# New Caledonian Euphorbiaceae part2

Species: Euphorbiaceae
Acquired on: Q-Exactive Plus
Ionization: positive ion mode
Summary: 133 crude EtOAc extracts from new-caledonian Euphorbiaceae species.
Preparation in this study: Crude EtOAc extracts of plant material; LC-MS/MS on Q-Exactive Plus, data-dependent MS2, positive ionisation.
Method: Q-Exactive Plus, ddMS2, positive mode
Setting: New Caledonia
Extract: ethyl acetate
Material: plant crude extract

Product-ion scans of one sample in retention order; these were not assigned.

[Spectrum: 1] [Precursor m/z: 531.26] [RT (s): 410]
ProductMz & I(rel) (%) \\
142.9386 & 9 \\
229.1204 & 3 \\
230.1239 & 2 \\
239.0880 & 1 \\
411.3081 & 25 \\
412.3103 & 5 \\
451.2999 & 9 \\
466.3022 & 2 \\
531.2578 & 100 \\

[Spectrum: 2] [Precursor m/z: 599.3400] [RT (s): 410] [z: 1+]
ProductMz & I(rel) (%) \\
483.2148 & 32 \\
484.2136 & 21 \\
497.2318 & 13 \\
498.2389 & 51 \\
499.2390 & 58 \\
500.2428 & 20 \\
513.2684 & 11 \\
514.2703 & 86 \\
515.2674 & 77 \\
516.2755 & 20 \\
517.2408 & 8 \\
531.2792 & 17 \\
532.2814 & 98 \\
533.2788 & 100 \\
534.2946 & 59 \\
535.2934 & 50 \\
536.2949 & 7 \\

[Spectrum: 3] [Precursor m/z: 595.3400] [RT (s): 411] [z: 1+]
ProductMz & I(rel) (%) \\
480.2167 & 25 \\
494.2304 & 7 \\
495.2407 & 38 \\
496.2460 & 26 \\
497.2520 & 5 \\
511.2715 & 93 \\
512.2751 & 16 \\
513.2840 & 11 \\
529.2825 & 100 \\
530.2856 & 22 \\
531.2980 & 48 \\
532.3002 & 9 \\

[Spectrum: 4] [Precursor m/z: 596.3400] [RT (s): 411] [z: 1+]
ProductMz & I(rel) (%) \\
480.2175 & 26 \\
481.2174 & 13 \\
482.2127 & 9 \\
494.2327 & 9 \\
495.2399 & 44 \\
496.2450 & 39 \\
497.2417 & 21 \\
498.2442 & 9 \\
511.2717 & 88 \\
512.2750 & 44 \\
513.2687 & 46 \\
514.2515 & 4 \\
515.2921 & 6 \\
529.2825 & 100 \\
530.2855 & 52 \\
531.2895 & 74 \\
532.3007 & 28 \\
533.2932 & 20 \\

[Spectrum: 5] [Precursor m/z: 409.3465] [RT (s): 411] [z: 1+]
ProductMz & I(rel) (%) \\
69.0705 & 18 \\
81.0704 & 33 \\
93.0703 & 24 \\
95.0859 & 80 \\
105.0702 & 20 \\
107.0859 & 60 \\
109.1015 & 47 \\
119.0857 & 24 \\
121.1014 & 62 \\
133.1013 & 34 \\
135.1169 & 28 \\
147.1169 & 28 \\
149.1326 & 74 \\
161.1325 & 20 \\
163.1482 & 44 \\
175.1481 & 46 \\
177.1638 & 100 \\
187.1483 & 34 \\
189.1638 & 37 \\
191.1796 & 20 \\
203.1795 & 99 \\
205.1587 & 77 \\

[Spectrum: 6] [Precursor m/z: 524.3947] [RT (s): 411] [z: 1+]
ProductMz & I(rel) (%) \\
55.0550 & 35 \\
67.0549 & 54 \\
69.0705 & 58 \\
79.0549 & 32 \\
81.0704 & 92 \\
91.0546 & 44 \\
93.0702 & 100 \\
95.0496 & 20 \\
95.0860 & 56 \\
105.0700 & 45 \\
107.0859 & 69 \\
109.1014 & 61 \\
117.0701 & 11 \\
119.0857 & 45 \\
121.1013 & 28 \\
131.0856 & 22 \\
133.1013 & 31 \\
135.1169 & 22 \\
145.1010 & 24 \\
147.1169 & 20 \\
159.1169 & 11 \\
161.1332 & 10 \\

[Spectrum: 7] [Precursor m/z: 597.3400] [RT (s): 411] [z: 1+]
ProductMz & I(rel) (%) \\
89.0602 & 5 \\
450.2360 & 5 \\
451.2318 & 13 \\
481.2202 & 15 \\
482.2123 & 21 \\
483.2155 & 5 \\
495.2350 & 6 \\
496.2420 & 26 \\
497.2367 & 42 \\
498.2430 & 27 \\
499.2455 & 6 \\
511.2678 & 8 \\
512.2750 & 46 \\
513.2676 & 88 \\
514.2676 & 21 \\
515.2802 & 9 \\
529.2778 & 7 \\
530.2852 & 48 \\
531.2787 & 100 \\
532.2945 & 33 \\
533.2938 & 49 \\
534.2990 & 10 \\

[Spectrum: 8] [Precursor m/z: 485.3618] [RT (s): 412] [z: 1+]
ProductMz & I(rel) (%) \\
81.0703 & 27 \\
95.0859 & 70 \\
105.0703 & 25 \\
107.0858 & 33 \\
109.1014 & 34 \\
119.0858 & 32 \\
121.1013 & 40 \\
133.1012 & 34 \\
135.1169 & 46 \\
147.1168 & 33 \\
149.1325 & 28 \\
161.1325 & 31 \\
175.1480 & 53 \\
177.1637 & 58 \\
189.1637 & 77 \\
217.1586 & 53 \\
231.1745 & 39 \\
271.2057 & 41 \\
277.1796 & 32 \\
467.3526 & 100 \\
468.3547 & 25 \\
485.3629 & 92 \\

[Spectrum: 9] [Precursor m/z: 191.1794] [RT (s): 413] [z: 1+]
ProductMz & I(rel) (%) \\
55.0550 & 7 \\
57.0706 & 4 \\
69.0705 & 25 \\
79.0548 & 4 \\
81.0704 & 13 \\
83.0860 & 15 \\
93.0703 & 22 \\
95.0859 & 66 \\
97.1015 & 12 \\
105.0703 & 3 \\
107.0858 & 45 \\
109.1015 & 36 \\
121.1013 & 74 \\
122.1046 & 6 \\
123.1167 & 7 \\
133.1013 & 6 \\
135.0809 & 4 \\
135.1169 & 65 \\
136.1201 & 4 \\
149.1325 & 18 \\
163.0278 & 5 \\
191.1794 & 100 \\

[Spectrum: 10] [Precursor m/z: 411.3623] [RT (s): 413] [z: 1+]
ProductMz & I(rel) (%) \\
63.9820 & 20 \\
69.0706 & 25 \\
81.0704 & 47 \\
93.0703 & 27 \\
95.0859 & 100 \\
107.0858 & 70 \\
109.1015 & 62 \\
119.0858 & 35 \\
121.1014 & 67 \\
123.1170 & 31 \\
133.1012 & 37 \\
135.1169 & 51 \\
147.1168 & 31 \\
149.1325 & 65 \\
161.1325 & 35 \\
163.1481 & 95 \\
175.1481 & 37 \\
177.1640 & 43 \\
189.1639 & 68 \\
191.1791 & 22 \\
203.1795 & 48 \\
411.3647 & 28 \\

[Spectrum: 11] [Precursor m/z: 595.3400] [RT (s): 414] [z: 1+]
ProductMz & I(rel) (%) \\
64.0093 & 14 \\
116.9722 & 13 \\
139.9878 & 6 \\
294.0765 & 15 \\
317.1786 & 8 \\
447.2180 & 7 \\
449.2345 & 51 \\
450.2374 & 12 \\
465.2707 & 10 \\
467.2838 & 15 \\
480.2164 & 17 \\
495.2399 & 37 \\
496.2478 & 24 \\
497.2542 & 7 \\
511.2716 & 91 \\
512.2768 & 18 \\
513.2534 & 7 \\
513.2851 & 9 \\
529.2825 & 100 \\
530.2863 & 22 \\
531.2983 & 55 \\
532.3002 & 12 \\

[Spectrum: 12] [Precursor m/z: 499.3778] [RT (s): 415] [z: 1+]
ProductMz & I(rel) (%) \\
81.0704 & 19 \\
95.0859 & 36 \\
105.0702 & 9 \\
107.0858 & 18 \\
109.1015 & 26 \\
119.0859 & 19 \\
121.1014 & 27 \\
123.1171 & 11 \\
125.0962 & 11 \\
133.1012 & 20 \\
135.1169 & 26 \\
147.1169 & 14 \\
149.1329 & 13 \\
161.1326 & 13 \\
175.1483 & 20 \\
177.1635 & 18 \\
189.1639 & 25 \\
203.1794 & 24 \\
277.1821 & 12 \\
363.1923 & 12 \\
481.3675 & 19 \\
499.3773 & 100 \\

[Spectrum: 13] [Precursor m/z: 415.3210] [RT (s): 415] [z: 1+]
ProductMz & I(rel) (%) \\
81.0705 & 32 \\
83.0861 & 16 \\
93.0703 & 25 \\
95.0860 & 100 \\
107.0859 & 60 \\
109.1015 & 82 \\
119.0857 & 19 \\
121.1015 & 81 \\
123.1169 & 26 \\
127.1120 & 25 \\
133.1013 & 40 \\
135.1170 & 60 \\
137.1327 & 28 \\
147.1169 & 39 \\
149.1326 & 35 \\
161.1325 & 38 \\
175.1483 & 26 \\
177.1639 & 64 \\
189.1640 & 19 \\
201.1639 & 16 \\
203.1795 & 38 \\
241.1951 & 25 \\

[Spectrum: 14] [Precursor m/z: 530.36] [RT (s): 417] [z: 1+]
ProductMz & I(rel) (%) \\
80.0237 & 12 \\
95.0859 & 33 \\
106.0393 & 5 \\
107.0855 & 5 \\
119.0857 & 4 \\
123.0418 & 6 \\
149.0574 & 10 \\
159.0778 & 5 \\
160.0854 & 12 \\
177.0888 & 6 \\
229.1199 & 100 \\
229.1553 & 4 \\
230.1234 & 24 \\
245.1503 & 10 \\
261.1451 & 4 \\
297.1822 & 71 \\
298.1862 & 30 \\
329.2082 & 6 \\
365.2448 & 55 \\
366.2496 & 18 \\
381.2373 & 5 \\
397.2737 & 6 \\

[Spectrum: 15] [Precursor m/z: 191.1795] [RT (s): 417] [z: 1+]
ProductMz & I(rel) (%) \\
55.0549 & 7 \\
57.0705 & 5 \\
67.0549 & 5 \\
69.0705 & 27 \\
79.0548 & 5 \\
81.0704 & 17 \\
83.0860 & 17 \\
93.0703 & 24 \\
95.0859 & 76 \\
96.0894 & 4 \\
97.1016 & 11 \\
107.0859 & 47 \\
109.1015 & 43 \\
121.1014 & 82 \\
122.1044 & 6 \\
123.1169 & 7 \\
133.1012 & 6 \\
135.0809 & 5 \\
135.1169 & 80 \\
136.1200 & 6 \\
149.1325 & 19 \\
191.1795 & 100 \\

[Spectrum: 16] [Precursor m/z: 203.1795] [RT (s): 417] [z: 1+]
ProductMz & I(rel) (%) \\
55.0549 & 5 \\
67.0548 & 5 \\
69.0705 & 9 \\
81.0704 & 16 \\
84.9601 & 5 \\
91.0546 & 5 \\
93.0703 & 10 \\
95.0859 & 39 \\
105.0702 & 22 \\
107.0859 & 24 \\
109.1014 & 27 \\
119.0857 & 26 \\
121.1013 & 22 \\
123.1170 & 6 \\
133.1013 & 41 \\
135.1170 & 7 \\
145.1014 & 6 \\
147.1168 & 59 \\
148.1199 & 5 \\
161.1326 & 23 \\
175.1481 & 9 \\
203.1796 & 100 \\

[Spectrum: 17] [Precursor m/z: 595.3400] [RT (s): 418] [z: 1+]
ProductMz & I(rel) (%) \\
261.0786 & 15 \\
262.0859 & 30 \\
263.0926 & 8 \\
280.0974 & 20 \\
281.1046 & 10 \\
294.0763 & 49 \\
449.2353 & 28 \\
450.2416 & 24 \\
451.2517 & 25 \\
463.2519 & 10 \\
465.2672 & 67 \\
466.2695 & 15 \\
467.2834 & 100 \\
468.2863 & 23 \\
491.2573 & 15 \\
495.2300 & 7 \\
496.2438 & 6 \\
511.2729 & 28 \\
513.2939 & 9 \\
529.2827 & 16 \\
531.2989 & 35 \\
532.3041 & 6 \\

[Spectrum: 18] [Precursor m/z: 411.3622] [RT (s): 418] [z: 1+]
ProductMz & I(rel) (%) \\
69.0705 & 19 \\
81.0704 & 42 \\
93.0703 & 27 \\
95.0859 & 95 \\
105.0702 & 18 \\
107.0858 & 61 \\
109.1015 & 50 \\
119.0857 & 24 \\
121.1014 & 58 \\
123.1170 & 23 \\
133.1013 & 23 \\
135.1169 & 41 \\
147.1167 & 27 \\
149.1325 & 60 \\
161.1325 & 29 \\
163.1481 & 100 \\
175.1481 & 32 \\
177.1638 & 41 \\
187.1482 & 17 \\
189.1637 & 49 \\
191.1794 & 21 \\
203.1793 & 45 \\

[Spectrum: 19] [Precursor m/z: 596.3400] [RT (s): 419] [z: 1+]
ProductMz & I(rel) (%) \\
89.0602 & 17 \\
261.0783 & 15 \\
262.0854 & 35 \\
263.0937 & 12 \\
280.0960 & 23 \\
281.1035 & 17 \\
294.0760 & 52 \\
295.0799 & 12 \\
296.0709 & 13 \\
449.2337 & 29 \\
450.2402 & 30 \\
451.2475 & 35 \\
452.2509 & 17 \\
465.2664 & 62 \\
466.2696 & 34 \\
467.2816 & 100 \\
468.2860 & 49 \\
469.2786 & 35 \\
491.2544 & 15 \\
511.2722 & 16 \\
531.2985 & 28 \\
532.3006 & 13 \\

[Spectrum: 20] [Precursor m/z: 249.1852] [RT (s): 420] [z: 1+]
ProductMz & I(rel) (%) \\
55.0551 & 7 \\
69.0706 & 7 \\
81.0705 & 5 \\
83.0863 & 7 \\
93.0705 & 6 \\
95.0861 & 17 \\
97.1018 & 6 \\
105.0704 & 6 \\
107.0861 & 14 \\
109.1018 & 13 \\
119.0860 & 19 \\
121.1016 & 13 \\
133.1015 & 26 \\
135.1171 & 7 \\
147.1173 & 20 \\
149.1329 & 7 \\
153.0912 & 8 \\
161.1329 & 9 \\
167.1068 & 8 \\
203.1799 & 100 \\
204.1831 & 13 \\
205.1958 & 5 \\

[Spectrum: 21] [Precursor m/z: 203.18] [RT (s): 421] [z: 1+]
ProductMz & I(rel) (%) \\
55.0549 & 6 \\
67.0550 & 5 \\
69.0707 & 8 \\
81.0705 & 12 \\
83.0862 & 6 \\
91.0548 & 5 \\
93.0704 & 6 \\
95.0861 & 41 \\
105.0704 & 21 \\
107.0860 & 21 \\
109.1017 & 29 \\
119.0859 & 45 \\
121.1016 & 16 \\
123.1171 & 5 \\
133.1014 & 68 \\
135.1171 & 5 \\
145.1012 & 5 \\
147.1170 & 62 \\
148.1199 & 5 \\
161.1327 & 32 \\
175.1485 & 10 \\
203.1798 & 100 \\

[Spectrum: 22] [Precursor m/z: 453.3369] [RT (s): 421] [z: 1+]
ProductMz & I(rel) (%) \\
95.0861 & 93 \\
107.0861 & 83 \\
109.1017 & 71 \\
119.0859 & 71 \\
121.1015 & 92 \\
133.1014 & 71 \\
135.1170 & 47 \\
145.1014 & 48 \\
149.1327 & 54 \\
159.1169 & 44 \\
163.1116 & 49 \\
173.1329 & 46 \\
175.1482 & 60 \\
177.1641 & 51 \\
187.1482 & 74 \\
189.1639 & 59 \\
201.1642 & 100 \\
205.1589 & 86 \\
229.1589 & 71 \\
233.1536 & 47 \\
311.2376 & 49 \\
407.3313 & 47 \\

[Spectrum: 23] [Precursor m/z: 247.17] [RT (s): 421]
ProductMz & I(rel) (%) \\
55.0551 & 8 \\
81.0705 & 9 \\
93.0706 & 13 \\
95.0861 & 16 \\
105.0703 & 12 \\
107.0860 & 23 \\
109.1016 & 8 \\
119.0859 & 37 \\
121.1015 & 11 \\
131.0859 & 12 \\
133.1015 & 50 \\
145.1014 & 27 \\
147.1171 & 10 \\
159.1171 & 33 \\
161.1329 & 7 \\
163.0757 & 9 \\
173.1327 & 16 \\
177.0913 & 40 \\
201.1641 & 100 \\
202.1673 & 14 \\
229.1595 & 7 \\
247.1699 & 9 \\

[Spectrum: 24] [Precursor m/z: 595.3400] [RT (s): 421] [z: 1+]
ProductMz & I(rel) (%) \\
245.0469 & 13 \\
245.0840 & 11 \\
261.0789 & 17 \\
262.0863 & 30 \\
263.0932 & 10 \\
280.0966 & 21 \\
281.1051 & 15 \\
290.0934 & 6 \\
291.1003 & 6 \\
294.0765 & 43 \\
432.1969 & 11 \\
434.2117 & 7 \\
447.2191 & 11 \\
449.2356 & 74 \\
450.2409 & 21 \\
451.2507 & 27 \\
452.2553 & 8 \\
463.2523 & 12 \\
465.2675 & 39 \\
466.2699 & 8 \\
467.2828 & 100 \\
468.2861 & 17 \\

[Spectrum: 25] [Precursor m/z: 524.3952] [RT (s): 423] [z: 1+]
ProductMz & I(rel) (%) \\
55.0550 & 28 \\
67.0549 & 65 \\
69.0705 & 60 \\
79.0548 & 37 \\
81.0704 & 100 \\
91.0547 & 37 \\
93.0704 & 80 \\
95.0495 & 16 \\
95.0860 & 59 \\
105.0704 & 46 \\
107.0859 & 69 \\
109.0651 & 13 \\
109.1016 & 47 \\
119.0856 & 40 \\
121.1014 & 31 \\
131.0857 & 17 \\
133.1013 & 28 \\
135.1171 & 14 \\
145.1011 & 25 \\
147.1169 & 18 \\
159.1168 & 17 \\
161.1323 & 13 \\

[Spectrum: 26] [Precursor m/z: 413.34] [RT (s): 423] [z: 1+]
ProductMz & I(rel) (%) \\
57.0706 & 11 \\
69.0705 & 13 \\
81.0704 & 63 \\
93.0703 & 14 \\
95.0860 & 100 \\
96.0892 & 13 \\
107.0859 & 31 \\
109.1014 & 39 \\
119.0859 & 11 \\
121.1014 & 28 \\
123.1169 & 27 \\
133.1013 & 11 \\
135.1170 & 19 \\
137.1325 & 81 \\
147.1173 & 12 \\
149.1327 & 17 \\
161.1328 & 12 \\
163.1483 & 23 \\
164.1515 & 11 \\
165.0546 & 40 \\
187.1481 & 11 \\
189.1638 & 15 \\

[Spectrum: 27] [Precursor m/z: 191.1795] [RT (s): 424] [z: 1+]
ProductMz & I(rel) (%) \\
55.0549 & 8 \\
57.0705 & 5 \\
67.0548 & 5 \\
69.0705 & 28 \\
79.0546 & 5 \\
81.0704 & 13 \\
83.0860 & 16 \\
93.0703 & 23 \\
95.0859 & 74 \\
96.0892 & 4 \\
97.1016 & 13 \\
107.0858 & 42 \\
109.1014 & 39 \\
121.1013 & 80 \\
123.1171 & 7 \\
133.1014 & 6 \\
135.0808 & 5 \\
135.1168 & 68 \\
136.1200 & 5 \\
149.1326 & 19 \\
163.0278 & 6 \\
191.1794 & 100 \\

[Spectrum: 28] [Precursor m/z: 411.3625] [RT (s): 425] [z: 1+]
ProductMz & I(rel) (%) \\
69.0704 & 16 \\
81.0703 & 38 \\
93.0703 & 27 \\
95.0859 & 100 \\
105.0701 & 17 \\
107.0857 & 65 \\
109.1014 & 54 \\
119.0857 & 25 \\
121.1013 & 57 \\
123.1170 & 20 \\
133.1012 & 27 \\
135.1168 & 37 \\
147.1167 & 24 \\
149.1324 & 47 \\
161.1324 & 30 \\
163.1480 & 81 \\
175.1481 & 29 \\
177.1636 & 28 \\
187.1478 & 18 \\
189.1635 & 37 \\
191.1797 & 16 \\
203.1791 & 28 \\

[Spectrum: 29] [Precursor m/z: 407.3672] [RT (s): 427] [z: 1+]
ProductMz & I(rel) (%) \\
69.0704 & 27 \\
81.0704 & 55 \\
95.0859 & 100 \\
107.0858 & 48 \\
109.1014 & 69 \\
119.0856 & 30 \\
121.1013 & 52 \\
123.1169 & 45 \\
133.1011 & 38 \\
135.1169 & 43 \\
137.1325 & 44 \\
147.1168 & 33 \\
149.1325 & 34 \\
159.1166 & 23 \\
161.1324 & 37 \\
163.1481 & 30 \\
187.1479 & 25 \\
189.1637 & 34 \\
201.1637 & 30 \\
203.1793 & 40 \\
215.1794 & 26 \\
407.3703 & 26 \\

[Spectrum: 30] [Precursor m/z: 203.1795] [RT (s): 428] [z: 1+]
ProductMz & I(rel) (%) \\
55.0549 & 5 \\
67.0548 & 7 \\
69.0705 & 14 \\
81.0704 & 26 \\
84.9601 & 11 \\
91.0546 & 8 \\
93.0702 & 14 \\
95.0859 & 51 \\
105.0702 & 30 \\
107.0858 & 38 \\
109.1015 & 38 \\
116.9520 & 6 \\
119.0857 & 35 \\
121.1012 & 20 \\
123.1169 & 7 \\
133.1012 & 51 \\
135.1171 & 6 \\
145.1012 & 7 \\
147.1168 & 65 \\
161.1324 & 30 \\
175.1481 & 13 \\
203.1795 & 100 \\

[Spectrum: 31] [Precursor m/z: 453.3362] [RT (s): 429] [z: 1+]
ProductMz & I(rel) (%) \\
69.0705 & 31 \\
81.0704 & 40 \\
95.0859 & 100 \\
107.0858 & 59 \\
109.1014 & 89 \\
119.0857 & 47 \\
121.1012 & 76 \\
123.1169 & 29 \\
133.1013 & 48 \\
135.1167 & 45 \\
145.1012 & 29 \\
147.1169 & 33 \\
149.1325 & 65 \\
161.1325 & 38 \\
163.1483 & 34 \\
173.1326 & 39 \\
175.1480 & 68 \\
177.1639 & 46 \\
187.1479 & 35 \\
189.1636 & 56 \\
201.1641 & 48 \\
435.3259 & 29 \\

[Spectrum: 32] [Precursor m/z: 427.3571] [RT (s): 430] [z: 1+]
ProductMz & I(rel) (%) \\
67.0549 & 18 \\
69.0704 & 31 \\
81.0703 & 55 \\
83.0859 & 26 \\
93.0704 & 27 \\
95.0859 & 100 \\
97.1015 & 17 \\
105.0701 & 20 \\
107.0857 & 52 \\
109.1014 & 66 \\
119.0856 & 33 \\
121.1013 & 60 \\
123.1169 & 48 \\
133.1013 & 32 \\
135.1168 & 39 \\
137.1326 & 32 \\
147.1167 & 32 \\
149.1324 & 27 \\
161.1324 & 34 \\
163.1481 & 24 \\
175.1479 & 52 \\
189.1637 & 24 \\

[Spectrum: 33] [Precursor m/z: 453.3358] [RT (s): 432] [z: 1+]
ProductMz & I(rel) (%) \\
81.0703 & 53 \\
93.0701 & 50 \\
95.0859 & 91 \\
105.0701 & 42 \\
107.0859 & 59 \\
109.1014 & 75 \\
119.0856 & 87 \\
121.1013 & 72 \\
133.1010 & 66 \\
135.1166 & 71 \\
145.1008 & 43 \\
147.1166 & 48 \\
149.1325 & 49 \\
161.1324 & 47 \\
173.1325 & 37 \\
175.1477 & 80 \\
187.1477 & 37 \\
189.1638 & 100 \\
203.1426 & 49 \\
383.3312 & 49 \\
435.3280 & 37 \\
453.3423 & 65 \\

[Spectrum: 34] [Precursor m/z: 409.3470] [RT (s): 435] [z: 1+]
ProductMz & I(rel) (%) \\
69.0705 & 27 \\
81.0704 & 36 \\
95.0859 & 100 \\
99.0808 & 78 \\
105.0702 & 23 \\
107.0859 & 43 \\
109.1015 & 58 \\
119.0858 & 24 \\
121.1014 & 44 \\
123.1171 & 26 \\
133.1013 & 30 \\
135.1170 & 42 \\
145.1012 & 27 \\
147.1168 & 36 \\
149.1325 & 24 \\
159.1167 & 28 \\
161.1325 & 26 \\
173.1325 & 28 \\
175.1482 & 27 \\
187.1482 & 35 \\
189.1638 & 23 \\
201.1638 & 27 \\

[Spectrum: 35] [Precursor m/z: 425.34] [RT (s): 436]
ProductMz & I(rel) (%) \\
69.0705 & 24 \\
81.0704 & 53 \\
93.0703 & 18 \\
95.0860 & 100 \\
105.0704 & 16 \\
107.0859 & 43 \\
109.1015 & 63 \\
119.0857 & 24 \\
121.1015 & 42 \\
123.1170 & 36 \\
133.1013 & 32 \\
135.1170 & 39 \\
137.1326 & 46 \\
147.1168 & 30 \\
149.1326 & 23 \\
161.1325 & 31 \\
175.1482 & 18 \\
177.1636 & 17 \\
189.1639 & 36 \\
191.1795 & 33 \\
203.1795 & 23 \\
217.1954 & 23 \\

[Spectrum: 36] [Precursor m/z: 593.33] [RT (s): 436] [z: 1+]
ProductMz & I(rel) (%) \\
478.2020 & 24 \\
479.2049 & 4 \\
492.2177 & 7 \\
493.2246 & 24 \\
494.2314 & 15 \\
509.2558 & 72 \\
510.2592 & 13 \\
511.2373 & 9 \\
527.2670 & 100 \\
528.2702 & 18 \\
529.2823 & 48 \\
530.2836 & 10 \\
569.3099 & 4 \\

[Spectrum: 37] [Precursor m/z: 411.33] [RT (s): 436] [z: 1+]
ProductMz & I(rel) (%) \\
69.0704 & 20 \\
81.0704 & 44 \\
83.0860 & 17 \\
93.0703 & 22 \\
95.0859 & 100 \\
99.0807 & 16 \\
105.0701 & 16 \\
107.0858 & 55 \\
109.1014 & 53 \\
119.0856 & 27 \\
121.1013 & 59 \\
123.1170 & 23 \\
133.1012 & 37 \\
135.1168 & 31 \\
147.1167 & 33 \\
149.1325 & 26 \\
161.1325 & 40 \\
163.1480 & 42 \\
175.1480 & 25 \\
177.1638 & 28 \\
189.1638 & 52 \\
203.1795 & 34 \\

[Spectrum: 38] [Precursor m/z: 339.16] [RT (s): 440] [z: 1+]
ProductMz & I(rel) (%) \\
132.9955 & 16 \\
144.9957 & 12 \\
155.0164 & 12 \\
159.0111 & 18 \\
167.0163 & 13 \\
169.0319 & 20 \\
171.0112 & 22 \\
172.9902 & 25 \\
173.0267 & 18 \\
176.9853 & 59 \\
183.0477 & 14 \\
185.0270 & 17 \\
187.0059 & 36 \\
189.0056 & 21 \\
190.0086 & 12 \\
191.0008 & 100 \\
201.0213 & 17 \\
203.0011 & 16 \\
205.0163 & 28 \\
213.0216 & 12 \\
227.0371 & 21 \\
241.0529 & 12 \\

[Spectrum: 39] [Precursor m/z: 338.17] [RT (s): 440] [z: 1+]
ProductMz & I(rel) (%) \\
131.0003 & 21 \\
143.0001 & 18 \\
153.0207 & 15 \\
155.0001 & 16 \\
157.0158 & 25 \\
165.0209 & 18 \\
167.0365 & 19 \\
169.0157 & 23 \\
170.9950 & 43 \\
171.0314 & 19 \\
172.9903 & 20 \\
174.9900 & 65 \\
176.9854 & 27 \\
179.0363 & 13 \\
183.0313 & 15 \\
185.0107 & 49 \\
187.0061 & 22 \\
189.0056 & 100 \\
191.0008 & 42 \\
199.0262 & 22 \\
203.0212 & 19 \\
225.0417 & 20 \\

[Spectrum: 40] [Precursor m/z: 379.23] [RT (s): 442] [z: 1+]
ProductMz & I(rel) (%) \\
105.0702 & 35 \\
106.0736 & 4 \\
182.0964 & 19 \\
183.0997 & 4 \\
196.1121 & 3 \\
197.1196 & 3 \\
274.1587 & 1 \\
363.1938 & 3 \\
379.2249 & 100 \\

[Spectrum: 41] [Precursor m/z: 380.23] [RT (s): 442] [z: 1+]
ProductMz & I(rel) (%) \\
105.0702 & 51 \\
106.0735 & 21 \\
182.0964 & 21 \\
183.0998 & 20 \\
196.1123 & 3 \\
197.1176 & 5 \\
198.1232 & 4 \\
259.1312 & 2 \\
275.1632 & 2 \\
364.1984 & 4 \\
380.2281 & 100 \\

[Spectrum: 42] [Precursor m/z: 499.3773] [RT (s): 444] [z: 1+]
ProductMz & I(rel) (%) \\
126.0652 & 5 \\
193.1204 & 7 \\
194.1286 & 17 \\
261.1820 & 8 \\
313.2143 & 5 \\
329.2453 & 7 \\
347.2568 & 18 \\
399.2880 & 80 \\
400.2912 & 14 \\
467.3508 & 100 \\
468.3548 & 22 \\
499.3781 & 25 \\

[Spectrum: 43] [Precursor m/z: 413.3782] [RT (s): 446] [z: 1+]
ProductMz & I(rel) (%) \\
57.0706 & 38 \\
69.0705 & 53 \\
71.0861 & 34 \\
81.0704 & 78 \\
83.0860 & 34 \\
95.0860 & 100 \\
97.1016 & 37 \\
105.0703 & 41 \\
107.0858 & 46 \\
109.1015 & 68 \\
119.0858 & 33 \\
121.1015 & 45 \\
123.1170 & 35 \\
133.1014 & 41 \\
135.1169 & 38 \\
145.1013 & 33 \\
147.1170 & 42 \\
149.1325 & 37 \\
159.1168 & 84 \\
161.1326 & 40 \\
173.1324 & 41 \\
395.3670 & 33 \\

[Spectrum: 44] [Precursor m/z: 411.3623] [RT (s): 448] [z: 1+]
ProductMz & I(rel) (%) \\
81.0704 & 43 \\
95.0859 & 100 \\
107.0858 & 36 \\
109.1014 & 67 \\
119.0857 & 29 \\
121.1013 & 53 \\
123.1169 & 25 \\
133.1012 & 30 \\
135.1168 & 50 \\
147.1168 & 33 \\
149.1324 & 35 \\
159.1167 & 20 \\
161.1325 & 36 \\
163.1480 & 26 \\
175.1481 & 39 \\
177.1637 & 23 \\
187.1480 & 22 \\
189.1638 & 41 \\
191.1794 & 20 \\
201.1636 & 25 \\
203.1793 & 28 \\
215.1792 & 21 \\

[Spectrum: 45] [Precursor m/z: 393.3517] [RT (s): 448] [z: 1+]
ProductMz & I(rel) (%) \\
81.0704 & 47 \\
95.0859 & 100 \\
105.0701 & 21 \\
107.0858 & 37 \\
109.1014 & 52 \\
119.0856 & 23 \\
121.1013 & 35 \\
123.1169 & 29 \\
135.1168 & 26 \\
137.1325 & 39 \\
147.1169 & 24 \\
149.1324 & 48 \\
161.1324 & 21 \\
163.1481 & 27 \\
175.1481 & 26 \\
187.1479 & 24 \\
189.1638 & 23 \\
201.1636 & 22 \\
213.1637 & 21 \\
215.1792 & 33 \\
255.2108 & 27 \\
393.3517 & 42 \\

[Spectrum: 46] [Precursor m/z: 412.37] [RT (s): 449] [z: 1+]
ProductMz & I(rel) (%) \\
69.0705 & 20 \\
81.0704 & 51 \\
93.0704 & 21 \\
95.0859 & 100 \\
107.0859 & 39 \\
109.1015 & 62 \\
119.0857 & 25 \\
121.1014 & 54 \\
123.1171 & 26 \\
133.1013 & 29 \\
135.1168 & 51 \\
147.1169 & 29 \\
149.1326 & 34 \\
161.1325 & 30 \\
163.1481 & 27 \\
175.1480 & 40 \\
177.1639 & 21 \\
187.1480 & 20 \\
189.1638 & 38 \\
191.1793 & 19 \\
201.1637 & 26 \\
203.1796 & 23 \\

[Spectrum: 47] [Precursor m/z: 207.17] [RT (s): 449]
ProductMz & I(rel) (%) \\
107.0858 & 5 \\
115.9642 & 100 \\
133.1011 & 5 \\
133.9746 & 16 \\
135.1168 & 13 \\
147.1168 & 5 \\
189.1636 & 11 \\

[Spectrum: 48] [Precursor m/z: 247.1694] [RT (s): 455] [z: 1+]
ProductMz & I(rel) (%) \\
55.0550 & 10 \\
81.0704 & 8 \\
93.0703 & 14 \\
95.0860 & 18 \\
105.0702 & 12 \\
107.0858 & 22 \\
109.1015 & 8 \\
119.0858 & 37 \\
121.1013 & 11 \\
131.0856 & 14 \\
133.1013 & 53 \\
145.1012 & 29 \\
147.1167 & 11 \\
159.1169 & 37 \\
161.1325 & 8 \\
163.0752 & 9 \\
173.1325 & 17 \\
177.0910 & 42 \\
201.1638 & 100 \\
202.1672 & 14 \\
229.1586 & 8 \\
247.1692 & 8 \\

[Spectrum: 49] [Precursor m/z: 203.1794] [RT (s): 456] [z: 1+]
ProductMz & I(rel) (%) \\
55.0549 & 5 \\
57.0706 & 14 \\
69.0705 & 9 \\
81.0704 & 9 \\
83.0860 & 8 \\
91.0545 & 5 \\
93.0702 & 5 \\
95.0859 & 37 \\
105.0701 & 25 \\
107.0858 & 15 \\
109.1015 & 27 \\
119.0857 & 55 \\
121.1014 & 14 \\
133.1012 & 74 \\
134.1043 & 5 \\
145.1010 & 5 \\
147.1168 & 96 \\
148.1201 & 7 \\
160.1221 & 7 \\
161.1325 & 49 \\
175.1483 & 9 \\
203.1795 & 100 \\

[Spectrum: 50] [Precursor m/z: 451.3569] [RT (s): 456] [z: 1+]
ProductMz & I(rel) (%) \\
64.0074 & 28 \\
81.0704 & 44 \\
95.0859 & 67 \\
107.0859 & 56 \\
109.1015 & 33 \\
119.0857 & 36 \\
121.1013 & 43 \\
133.1012 & 41 \\
135.1169 & 63 \\
147.1169 & 39 \\
149.1325 & 92 \\
159.1169 & 31 \\
163.1481 & 100 \\
187.1481 & 27 \\
189.1639 & 39 \\
201.1633 & 27 \\
203.1794 & 26 \\
215.1792 & 36 \\
229.1949 & 30 \\
241.1950 & 39 \\
255.2106 & 56 \\
269.2260 & 29 \\

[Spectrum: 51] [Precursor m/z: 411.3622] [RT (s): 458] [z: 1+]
ProductMz & I(rel) (%) \\
69.0705 & 32 \\
81.0704 & 59 \\
93.0702 & 27 \\
95.0860 & 100 \\
107.0858 & 61 \\
109.1015 & 72 \\
119.0856 & 36 \\
121.1013 & 66 \\
123.1170 & 37 \\
133.1012 & 53 \\
135.1169 & 67 \\
147.1169 & 43 \\
149.1325 & 39 \\
161.1325 & 39 \\
163.1482 & 29 \\
175.1483 & 34 \\
177.1639 & 26 \\
187.1483 & 31 \\
189.1638 & 97 \\
203.1798 & 29 \\
215.1795 & 32 \\
229.1951 & 46 \\

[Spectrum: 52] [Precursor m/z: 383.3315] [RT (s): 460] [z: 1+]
ProductMz & I(rel) (%) \\
67.0549 & 20 \\
69.0705 & 20 \\
81.0704 & 77 \\
83.0860 & 19 \\
93.0704 & 26 \\
95.0859 & 100 \\
105.0702 & 19 \\
107.0859 & 37 \\
109.1015 & 61 \\
119.0858 & 26 \\
121.1013 & 42 \\
123.1170 & 40 \\
133.1014 & 26 \\
135.1169 & 32 \\
137.1326 & 81 \\
147.1168 & 30 \\
149.1324 & 40 \\
159.1170 & 17 \\
161.1325 & 38 \\
163.1481 & 35 \\
175.1482 & 36 \\
189.1639 & 20 \\

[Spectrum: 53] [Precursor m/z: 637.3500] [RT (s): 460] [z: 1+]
ProductMz & I(rel) (%) \\
81.0704 & 4 \\
109.1011 & 5 \\
135.1165 & 5 \\
255.0520 & 5 \\
303.0891 & 8 \\
304.0973 & 5 \\
309.0995 & 6 \\
311.2952 & 6 \\
522.2278 & 46 \\
523.2274 & 9 \\
536.2411 & 11 \\
537.2511 & 71 \\
538.2577 & 52 \\
539.2638 & 10 \\
553.2821 & 87 \\
554.2872 & 18 \\
555.2546 & 18 \\
571.2930 & 100 \\
572.2961 & 19 \\
573.3080 & 53 \\
574.3086 & 9 \\
613.3366 & 9 \\

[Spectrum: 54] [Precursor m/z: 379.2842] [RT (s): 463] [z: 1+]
ProductMz & I(rel) (%) \\
57.0705 & 4 \\
93.0703 & 20 \\
105.0702 & 8 \\
107.0858 & 42 \\
109.1014 & 4 \\
121.0649 & 13 \\
133.1012 & 53 \\
135.1168 & 22 \\
161.0959 & 52 \\
179.1065 & 100 \\
180.1099 & 7 \\
197.1175 & 4 \\

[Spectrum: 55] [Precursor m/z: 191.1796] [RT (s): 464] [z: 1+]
ProductMz & I(rel) (%) \\
55.0549 & 5 \\
57.0707 & 2 \\
67.0549 & 3 \\
69.0705 & 20 \\
79.0548 & 3 \\
81.0704 & 9 \\
83.0861 & 11 \\
93.0704 & 17 \\
95.0860 & 58 \\
96.0893 & 3 \\
97.1016 & 9 \\
107.0859 & 31 \\
109.1015 & 28 \\
111.1173 & 2 \\
121.1014 & 60 \\
122.1048 & 4 \\
123.1170 & 6 \\
135.1169 & 50 \\
136.1203 & 4 \\
149.1325 & 12 \\
191.1795 & 100 \\

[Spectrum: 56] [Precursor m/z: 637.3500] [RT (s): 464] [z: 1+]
ProductMz & I(rel) (%) \\
245.0473 & 18 \\
245.0835 & 8 \\
261.0789 & 7 \\
262.0863 & 12 \\
271.0739 & 17 \\
273.0903 & 7 \\
276.0655 & 21 \\
287.0578 & 12 \\
303.0888 & 9 \\
304.0967 & 100 \\
305.1034 & 38 \\
489.2318 & 11 \\
491.2456 & 49 \\
492.2500 & 12 \\
493.2621 & 14 \\
505.2635 & 8 \\
507.2777 & 25 \\
509.2938 & 47 \\
510.2964 & 10 \\
533.2681 & 6 \\
553.2831 & 7 \\
573.3085 & 7 \\

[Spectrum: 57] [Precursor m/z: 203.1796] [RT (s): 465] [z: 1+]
ProductMz & I(rel) (%) \\
55.0550 & 6 \\
67.0549 & 4 \\
69.0706 & 10 \\
81.0705 & 12 \\
83.0861 & 6 \\
93.0704 & 7 \\
95.0860 & 41 \\
105.0704 & 23 \\
107.0860 & 22 \\
109.1016 & 28 \\
119.0858 & 42 \\
121.1015 & 14 \\
123.1170 & 5 \\
133.1014 & 64 \\
134.1046 & 5 \\
135.1169 & 4 \\
145.1011 & 5 \\
147.1169 & 59 \\
148.1205 & 5 \\
161.1326 & 32 \\
175.1483 & 10 \\
203.1797 & 100 \\

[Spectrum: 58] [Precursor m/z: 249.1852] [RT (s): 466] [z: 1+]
ProductMz & I(rel) (%) \\
55.0549 & 10 \\
69.0705 & 6 \\
81.0703 & 6 \\
83.0860 & 7 \\
95.0859 & 19 \\
97.1017 & 7 \\
105.0701 & 6 \\
107.0858 & 14 \\
109.1014 & 15 \\
119.0857 & 22 \\
121.1013 & 12 \\
133.1012 & 29 \\
135.1168 & 8 \\
147.1168 & 25 \\
149.1326 & 7 \\
153.0910 & 9 \\
161.1324 & 10 \\
167.1065 & 9 \\
189.1635 & 12 \\
203.1794 & 100 \\
204.1827 & 14 \\
205.1950 & 6 \\

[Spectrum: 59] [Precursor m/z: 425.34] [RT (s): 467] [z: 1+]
ProductMz & I(rel) (%) \\
69.0705 & 33 \\
81.0704 & 61 \\
93.0703 & 32 \\
95.0860 & 100 \\
107.0859 & 53 \\
109.1015 & 76 \\
119.0856 & 36 \\
121.1013 & 77 \\
123.1170 & 41 \\
133.1013 & 54 \\
135.1169 & 50 \\
137.1324 & 27 \\
147.1168 & 45 \\
149.1325 & 40 \\
159.1168 & 28 \\
161.1325 & 44 \\
163.1481 & 27 \\
175.1483 & 35 \\
187.1481 & 26 \\
191.1795 & 30 \\
201.1636 & 27 \\
203.1793 & 29 \\

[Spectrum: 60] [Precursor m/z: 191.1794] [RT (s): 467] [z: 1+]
ProductMz & I(rel) (%) \\
55.0549 & 5 \\
67.0548 & 3 \\
69.0705 & 23 \\
79.0546 & 3 \\
81.0704 & 10 \\
83.0860 & 13 \\
93.0703 & 16 \\
95.0859 & 62 \\
96.0891 & 3 \\
97.1016 & 10 \\
107.0858 & 33 \\
109.1014 & 28 \\
121.1014 & 62 \\
122.1045 & 5 \\
123.1168 & 7 \\
135.0804 & 4 \\
135.1168 & 53 \\
136.1200 & 4 \\
149.0819 & 3 \\
149.1325 & 13 \\
191.1794 & 100 \\
